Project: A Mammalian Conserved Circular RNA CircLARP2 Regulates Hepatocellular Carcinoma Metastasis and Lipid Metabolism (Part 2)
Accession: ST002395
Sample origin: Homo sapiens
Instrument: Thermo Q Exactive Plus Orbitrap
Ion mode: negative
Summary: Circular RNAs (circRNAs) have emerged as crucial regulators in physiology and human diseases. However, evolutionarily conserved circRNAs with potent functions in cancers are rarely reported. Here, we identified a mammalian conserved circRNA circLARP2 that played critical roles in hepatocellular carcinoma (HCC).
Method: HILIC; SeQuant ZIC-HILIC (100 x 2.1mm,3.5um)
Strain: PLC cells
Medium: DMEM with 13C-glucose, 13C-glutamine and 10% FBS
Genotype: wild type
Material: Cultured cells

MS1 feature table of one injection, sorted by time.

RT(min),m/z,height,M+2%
7.62,148.061,6.5e5,-
7.63,132.942,2.8e5,-
7.63,274.885,2.2e5,-
7.63,146.923,5.3e5,-
7.63,330.899,5.1e5,-
7.63,258.916,2.6e5,-
7.63,184.916,1.9e5,-
7.63,102.933,1.9e5,-
7.63,478.847,1.7e5,-
7.63,215.921,2.4e5,-
7.63,414.850,1.5e5,-
7.64,386.862,3.2e5,-
7.65,423.348,2.9e5,-
7.65,223.841,2.7e5,-
7.65,118.927,1.7e5,-
7.66,335.295,3.1e5,-
7.66,337.302,3.0e5,-
7.66,199.851,2.1e5,-
7.66,339.309,2.0e5,-
7.67,500.853,1.5e5,-
7.69,170.944,3.9e5,-
7.69,346.862,1.5e5,-
7.69,342.872,3.0e5,-
7.69,596.827,1.8e5,-
7.69,282.883,1.7e5,-
7.71,168.921,1.6e5,-
7.73,528.840,2.0e5,-
7.74,262.912,2.5e5,-
7.75,430.925,4.4e5,-
7.76,318.875,2.2e5,-
7.76,327.290,1.5e5,-
7.78,188.903,3.1e5,-
7.78,199.931,3.0e5,-
7.80,340.940,1.7e5,-
7.81,634.888,2.0e5,-
7.81,442.894,1.1e6,-
7.81,470.881,9.2e5,-
7.81,578.869,8.7e5,-
7.81,538.869,8.6e5,-
7.81,266.919,8.4e5,-
